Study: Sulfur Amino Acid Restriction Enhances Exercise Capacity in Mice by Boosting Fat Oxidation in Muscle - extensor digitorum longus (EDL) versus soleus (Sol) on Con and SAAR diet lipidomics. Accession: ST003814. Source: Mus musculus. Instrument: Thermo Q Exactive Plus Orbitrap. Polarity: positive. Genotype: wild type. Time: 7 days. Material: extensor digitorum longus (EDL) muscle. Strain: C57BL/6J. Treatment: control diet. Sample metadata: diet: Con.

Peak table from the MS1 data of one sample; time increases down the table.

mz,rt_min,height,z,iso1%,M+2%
323.294,9.00,1.2e6,1,23,-
394.353,9.00,8.4e5,1,17,-
313.215,9.00,5.5e5,1,19,-
377.326,9.00,4.1e5,-,-,-
822.550,9.00,2.3e5,1,50,-
535.401,9.00,2.2e5,2,62,-
399.308,9.00,2.1e5,-,-,-
442.389,9.02,1.1e6,1,24,-
251.047,9.02,5.1e5,-,-,-
709.393,9.02,3.8e5,1,42,-
338.269,9.02,3.0e5,-,-,-
337.310,9.02,2.9e5,-,-,-
298.274,9.02,2.7e5,-,-,-
878.540,9.02,2.5e5,1,54,-
582.510,9.02,2.5e5,-,-,-
750.443,9.02,2.2e5,-,-,-
704.437,9.04,1.4e6,1,42,10
690.458,9.04,5.6e5,1,47,-
508.473,9.04,4.1e5,1,33,-
494.457,9.04,3.5e5,1,48,-
422.371,9.04,2.4e5,-,-,-
540.448,9.07,1.0e6,1,30,-
357.279,9.07,5.6e5,1,28,-
554.478,9.07,2.8e5,1,35,-
277.214,9.09,7.4e5,1,18,-
393.336,9.09,3.1e5,1,25,-
255.232,9.09,2.9e5,-,-,-
822.501,9.09,2.1e5,-,-,-
835.587,9.09,2.0e5,2,89,-
376.321,9.11,3.9e5,-,-,-
341.209,9.11,3.2e5,-,-,-
418.332,9.11,3.1e5,-,-,-
257.226,9.14,2.0e6,1,20,-
325.214,9.14,8.8e5,1,20,-
402.337,9.14,5.3e5,1,32,-
813.574,9.14,2.6e5,2,82,-
348.290,9.14,2.2e5,-,-,-
263.237,9.16,1.4e6,1,21,-
333.315,9.16,3.4e5,-,-,-
566.346,9.16,3.4e5,1,36,-
355.283,9.16,2.6e5,-,-,-
804.490,9.16,2.6e5,1,52,-
390.337,9.16,2.2e5,-,-,-
964.715,9.16,2.2e5,1,58,-
362.186,9.19,1.6e6,1,25,-
496.421,9.19,1.2e6,1,26,-
421.368,9.19,8.0e5,-,-,-
420.332,9.19,7.7e5,1,20,-
791.561,9.19,2.8e5,2,75,-
450.431,9.19,2.4e5,-,-,-
424.415,9.19,2.1e5,-,-,-
482.325,9.21,1.7e6,1,26,-
280.264,9.21,3.2e5,-,-,-
425.287,9.21,2.4e5,-,-,-
315.174,9.23,7.7e5,1,27,-
389.269,9.23,2.8e5,-,-,-
337.156,9.23,2.1e5,-,-,-
269.247,9.26,7.8e5,1,18,-
259.242,9.26,7.7e5,1,24,-
769.547,9.26,3.0e5,2,98,-
920.689,9.26,2.3e5,1,56,-
299.201,9.28,1.7e6,1,23,-
375.323,9.28,1.3e6,1,21,-
452.446,9.28,1.2e6,1,29,-
370.368,9.28,6.9e5,1,25,-
697.646,9.28,6.3e5,1,46,-
398.399,9.28,5.9e5,1,28,-
426.430,9.28,5.8e5,1,29,-
403.284,9.28,3.9e5,1,22,-
379.284,9.28,3.8e5,-,-,-
363.207,9.28,3.1e5,-,-,-
295.263,9.30,5.2e5,1,22,-
300.290,9.30,4.0e5,-,-,-
253.195,9.30,3.3e5,-,-,-
876.662,9.30,3.3e5,1,49,-
321.183,9.30,3.0e5,-,-,-
452.395,9.33,1.2e6,1,22,-
405.334,9.33,1.0e6,1,22,-
468.441,9.33,4.2e5,1,32,-
365.341,9.33,4.1e5,1,25,-
747.535,9.33,3.8e5,2,86,-
428.410,9.33,2.1e5,-,-,-
482.457,9.35,5.4e5,1,33,-
725.521,9.35,4.7e5,2,79,-
347.331,9.35,2.4e5,-,-,-
425.399,9.35,2.4e5,-,-,-
762.672,9.35,2.1e5,1,52,-
496.473,9.38,1.6e6,1,32,-
510.489,9.38,1.2e6,1,36,-
816.720,9.38,5.5e5,1,58,-
524.504,9.38,4.6e5,1,41,-
445.365,9.38,2.6e5,-,-,-
440.410,9.40,8.9e5,1,35,-
253.253,9.40,7.3e5,1,18,-
522.489,9.40,6.8e5,1,34,-
277.214,9.40,5.0e5,-,-,-
832.636,9.40,3.4e5,1,49,-
405.373,9.40,2.5e5,-,-,-
853.543,9.40,2.3e5,-,-,-
435.383,9.40,2.1e5,-,-,-
720.469,9.42,1.2e6,1,41,-
465.275,9.42,5.2e5,1,30,-
703.508,9.42,4.7e5,2,74,-
538.365,9.42,2.4e5,-,-,-
888.525,9.42,2.4e5,-,-,-
725.425,9.42,2.3e5,1,46,-
526.484,9.45,3.2e5,1,33,-
518.369,9.45,2.2e5,-,-,-
283.206,9.47,1.4e6,1,25,-
323.198,9.47,6.7e5,-,-,-
347.258,9.47,5.5e5,1,23,-
681.495,9.47,5.4e5,2,76,-
386.305,9.47,4.9e5,-,-,-
852.539,9.47,4.3e5,-,-,-
552.499,9.47,3.7e5,1,47,-
331.165,9.47,3.6e5,-,-,-
347.294,9.47,2.7e5,-,-,-
542.479,9.47,2.1e5,-,-,-
679.418,9.49,8.7e5,1,39,-
739.596,9.49,8.5e5,1,50,-
637.306,9.49,8.2e5,1,33,-
654.333,9.49,7.7e5,1,36,-
408.368,9.49,7.5e5,1,16,-
307.203,9.49,5.1e5,-,-,-
315.253,9.49,4.8e5,-,-,-
595.376,9.49,4.6e5,1,34,-
788.610,9.49,4.1e5,1,43,-
538.388,9.49,3.7e5,-,-,-
475.376,9.49,3.1e5,-,-,-
325.157,9.49,3.1e5,-,-,-
756.541,9.49,2.8e5,1,50,-
337.235,9.49,2.3e5,-,-,-
652.500,9.49,2.2e5,-,-,-
710.395,9.49,2.1e5,-,-,-
736.411,9.49,2.1e5,-,-,-
354.337,9.52,5.8e5,1,22,-
892.532,9.52,5.5e5,1,47,-
376.319,9.52,5.4e5,-,-,-
659.482,9.52,4.6e5,2,76,-
391.342,9.52,4.0e5,-,-,-
413.324,9.52,3.3e5,-,-,-
278.245,9.52,2.7e5,-,-,-
806.506,9.52,2.3e5,1,50,-
267.211,9.54,1.3e6,1,21,-
336.326,9.54,4.5e5,1,27,-
345.180,9.54,4.4e5,1,22,-
645.390,9.54,3.8e5,1,48,-
326.305,9.54,3.5e5,-,-,-
423.214,9.54,3.4e5,-,-,-
483.272,9.54,3.4e5,-,-,-
269.190,9.54,3.0e5,-,-,-
847.553,9.54,2.7e5,-,-,-
453.442,9.54,2.7e5,-,-,-
295.206,9.54,2.3e5,-,-,-
456.405,9.56,6.8e5,1,26,-
446.348,9.56,4.3e5,-,-,-
503.408,9.56,3.9e5,1,32,-
419.350,9.56,3.8e5,-,-,-
367.357,9.56,3.1e5,-,-,-
317.248,9.59,9.2e5,1,21,-
580.531,9.59,5.2e5,1,35,-
481.426,9.59,5.1e5,1,30,-
451.303,9.59,4.8e5,1,22,-
744.584,9.59,4.2e5,1,41,-
404.352,9.59,3.8e5,1,31,-
828.503,9.59,3.4e5,1,47,-
700.443,9.59,3.4e5,1,41,-
378.337,9.59,3.0e5,-,-,-
335.295,9.59,2.9e5,-,-,-
335.222,9.59,2.2e5,-,-,-
637.469,9.61,5.6e5,2,67,-
846.550,9.61,5.0e5,-,-,-
372.347,9.61,4.6e5,1,20,-
429.321,9.63,7.1e5,1,27,-
498.452,9.63,6.4e5,-,-,-
554.515,9.63,2.6e5,-,-,-
353.341,9.66,1.8e6,1,21,-
291.268,9.66,1.0e6,1,20,-
458.384,9.66,7.3e5,1,25,-
466.330,9.66,6.4e5,1,25,-
615.456,9.66,5.7e5,2,66,-
297.222,9.66,3.8e5,-,-,-
514.447,9.66,2.1e5,-,-,-
337.214,9.68,1.4e6,1,22,-
269.226,9.68,9.0e5,1,24,-
318.243,9.68,5.2e5,1,23,-
281.190,9.68,4.6e5,1,20,-
435.420,9.68,4.6e5,1,32,-
359.196,9.68,3.9e5,-,-,-
369.336,9.68,3.7e5,-,-,-
315.232,9.68,3.6e5,-,-,-
466.250,9.68,3.3e5,-,-,-
309.219,9.68,3.0e5,-,-,-
332.259,9.68,2.6e5,-,-,-
673.421,9.68,2.6e5,1,47,-
475.413,9.68,2.4e5,-,-,-
369.298,9.70,6.8e5,1,19,-
347.316,9.70,5.2e5,1,20,-
700.558,9.70,4.3e5,1,37,-
270.279,9.70,3.7e5,-,-,-
687.604,9.70,3.4e5,1,58,-
364.342,9.70,3.1e5,-,-,-
510.437,9.70,2.2e5,-,-,-
321.240,9.73,1.5e6,1,18,-
353.266,9.73,1.2e6,1,16,-
281.248,9.73,9.6e5,1,19,-
299.258,9.73,2.6e5,-,-,-
313.274,9.75,1.7e6,1,23,-
331.284,9.75,6.0e5,1,21,-
593.443,9.75,4.4e5,2,91,-
327.229,9.77,9.5e5,-,-,-
251.047,9.77,3.9e5,-,-,-
679.635,9.77,3.0e5,1,51,-
277.253,9.77,2.5e5,-,-,-
426.322,9.77,2.0e5,-,-,-
656.532,9.80,4.5e5,1,40,-
468.441,9.80,4.1e5,-,-,-
304.261,9.80,3.7e5,-,-,-
295.300,9.80,3.5e5,1,25,-
451.415,9.80,3.4e5,1,32,-
482.421,9.80,3.0e5,1,34,-
291.195,9.82,6.0e5,1,17,-
571.430,9.82,4.6e5,2,59,-
555.243,9.82,3.0e5,-,-,-
699.604,9.84,1.3e6,1,47,-
798.709,9.84,3.5e5,1,64,-
293.284,9.84,2.9e5,-,-,-
721.586,9.84,2.7e5,1,55,-
368.425,9.87,7.7e5,1,24,-
466.411,9.87,2.4e5,-,-,-
549.417,9.89,4.3e5,2,49,-
550.520,9.91,2.9e5,-,-,-
251.237,9.91,2.8e5,-,-,-
303.289,9.91,2.7e5,-,-,-
381.372,9.94,9.9e5,1,25,-
806.554,9.94,3.6e5,1,49,-
566.515,9.94,2.7e5,1,36,-
257.226,9.96,1.1e6,1,18,-
484.436,9.96,6.2e5,1,33,-
612.505,9.96,4.0e5,1,38,-
347.196,9.96,3.6e5,-,-,-
379.282,9.96,3.3e5,-,-,-
739.703,9.98,1.9e6,1,45,12
798.766,9.98,1.2e6,1,54,-
365.341,9.98,9.6e5,1,26,-
726.708,9.98,9.0e5,1,44,-
763.703,9.98,7.1e5,1,47,-
357.300,9.98,5.0e5,1,28,-
770.735,9.98,4.7e5,1,59,-
840.776,9.98,3.9e5,1,61,-
645.627,9.98,3.7e5,1,36,-
826.761,9.98,3.6e5,1,50,-
854.554,9.98,3.6e5,1,54,-
527.403,9.98,3.6e5,2,56,-
339.289,9.98,3.5e5,-,-,-
327.289,9.98,3.1e5,-,-,-
740.724,9.98,2.9e5,1,51,-
777.719,10.01,1.3e6,1,53,11
552.402,10.01,6.4e5,1,32,-
663.640,10.01,4.5e5,1,51,-
814.761,10.01,3.6e5,-,-,-
647.570,10.01,2.8e5,1,40,-
422.384,10.01,2.2e5,-,-,-
625.588,10.03,8.9e5,1,44,-
283.205,10.03,5.2e5,-,-,-
791.733,10.03,4.4e5,1,50,-
297.221,10.03,2.2e5,-,-,-
319.263,10.05,7.6e5,1,27,-
406.310,10.05,5.6e5,-,-,-
568.478,10.05,4.5e5,1,38,-
702.215,10.05,3.9e5,1,54,-
992.746,10.05,3.4e5,1,50,-
783.672,10.08,2.0e6,1,51,14
790.703,10.08,1.9e6,1,49,15
739.575,10.08,9.5e5,1,56,-
846.729,10.08,7.5e5,1,60,21
732.661,10.08,6.4e5,1,52,-
834.730,10.08,4.8e5,1,53,-
811.702,10.08,4.7e5,1,51,-
861.748,10.08,3.7e5,-,-,-
379.393,10.08,2.3e5,-,-,-
797.688,10.10,1.5e6,1,56,18
760.692,10.10,1.4e6,1,56,-
384.326,10.10,1.4e6,1,25,-
701.023,10.10,3.8e5,1,53,-
874.760,10.10,3.3e5,1,59,-
816.718,10.10,2.9e5,-,-,-
505.390,10.10,2.4e5,2,65,-
718.645,10.12,1.2e6,1,44,13
705.630,10.12,4.8e5,-,-,-
832.713,10.12,3.4e5,1,81,-
310.155,10.14,9.5e5,1,21,-
948.719,10.14,6.7e5,1,52,-
860.745,10.14,6.6e5,-,-,-
533.280,10.14,6.3e5,1,37,-
702.210,10.14,3.3e5,-,-,-
503.400,10.14,2.7e5,-,-,-
536.504,10.14,2.2e5,1,33,-
404.294,10.17,1.9e6,1,27,-
393.372,10.17,1.9e6,1,25,-
477.384,10.17,5.4e5,-,-,-
491.400,10.17,4.9e5,-,-,-
463.414,10.17,4.7e5,1,36,-
804.488,10.17,4.6e5,1,49,-
310.310,10.17,4.5e5,1,30,-
349.310,10.17,4.3e5,-,-,-
431.384,10.17,3.6e5,-,-,-
466.462,10.17,3.2e5,-,-,-
790.509,10.17,2.5e5,1,63,-
371.294,10.17,2.5e5,-,-,-
492.477,10.17,2.2e5,-,-,-
480.477,10.17,2.1e5,-,-,-
762.698,10.17,2.0e5,-,-,-
485.431,10.19,9.6e5,1,30,-
408.308,10.19,6.7e5,1,29,-
276.240,10.19,4.0e5,-,-,-
359.294,10.19,3.0e5,-,-,-
473.431,10.19,2.8e5,-,-,-
483.377,10.19,2.1e5,-,-,-
345.279,10.19,2.1e5,-,-,-
325.310,10.21,1.6e6,1,24,-
459.415,10.21,5.1e5,-,-,-
367.357,10.21,5.0e5,1,24,-
524.453,10.21,3.9e5,-,-,-
365.302,10.24,1.2e6,1,21,-
442.425,10.24,3.8e5,1,31,-
788.544,10.24,3.2e5,1,52,-
532.355,10.26,1.2e6,1,31,7
417.370,10.26,9.7e5,1,22,-
560.386,10.26,7.9e5,1,29,-
904.693,10.26,7.3e5,1,53,-
576.381,10.26,5.1e5,1,36,-
558.371,10.26,3.4e5,1,37,-
332.294,10.28,1.5e6,1,26,-
546.371,10.28,1.4e6,1,33,6
494.493,10.28,1.2e6,1,33,-
468.477,10.28,1.0e6,1,27,-
440.446,10.28,6.5e5,1,27,-
270.279,10.28,5.2e5,1,21,-
407.388,10.28,4.8e5,1,23,-
482.493,10.28,4.1e5,1,36,-
679.635,10.28,3.1e5,1,45,-
425.399,10.28,2.5e5,-,-,-
447.381,10.31,6.1e5,1,27,-
524.504,10.31,3.4e5,1,44,-
275.237,10.33,2.0e6,-,-,-
860.667,10.33,8.3e5,1,51,14
328.321,10.33,6.0e5,1,24,-
564.535,10.33,4.4e5,1,40,-
898.581,10.33,3.0e5,1,50,-
492.404,10.33,2.3e5,-,-,-
465.430,10.36,1.7e6,1,32,5
538.520,10.36,1.1e6,1,37,-
482.457,10.36,1.0e6,1,33,-
552.535,10.36,9.9e5,1,40,-
364.214,10.36,7.6e5,-,-,-
566.551,10.36,4.1e5,1,41,-
764.544,10.36,3.3e5,1,46,-
772.693,10.36,2.6e5,1,53,-
495.441,10.36,2.1e5,-,-,-
594.546,10.36,2.0e5,1,40,-
418.310,10.38,1.3e6,1,33,-
699.605,10.38,1.2e6,1,47,-
505.416,10.38,5.0e5,-,-,-
382.310,10.38,4.2e5,1,41,-
798.709,10.38,3.4e5,1,56,-
836.543,10.38,3.4e5,-,-,-
480.426,10.38,3.0e5,-,-,-
291.195,10.38,2.1e5,-,-,-
676.304,10.40,2.7e5,1,34,-
370.331,10.40,2.3e5,-,-,-
346.274,10.43,3.3e5,-,-,-
433.292,10.43,3.0e5,-,-,-
857.537,10.43,2.7e5,-,-,-
351.229,10.43,2.2e5,-,-,-
816.641,10.45,9.7e5,1,44,11
428.337,10.45,8.7e5,1,25,-
411.310,10.45,4.4e5,-,-,-
622.577,10.45,2.5e5,1,42,-
374.313,10.45,2.2e5,-,-,-
994.590,10.45,2.2e5,1,63,-
557.339,10.45,2.0e5,-,-,-
838.523,10.45,2.0e5,1,47,-
305.245,10.47,8.1e5,1,17,-
361.310,10.47,6.0e5,1,26,-
425.341,10.47,3.8e5,1,33,-
715.635,10.47,3.2e5,1,50,-
261.221,10.47,2.2e5,-,-,-
582.510,10.47,2.1e5,-,-,-
300.290,10.47,2.0e5,-,-,-
674.288,10.50,7.9e5,1,27,-
285.221,10.52,1.3e6,1,23,-
373.310,10.52,9.7e5,-,-,-
408.308,10.52,5.9e5,-,-,-
856.534,10.52,5.4e5,-,-,-
485.432,10.54,1.4e6,1,27,-
431.384,10.54,6.4e5,1,22,-
459.416,10.54,4.9e5,-,-,-
346.295,10.54,4.5e5,-,-,-
473.431,10.54,2.9e5,-,-,-
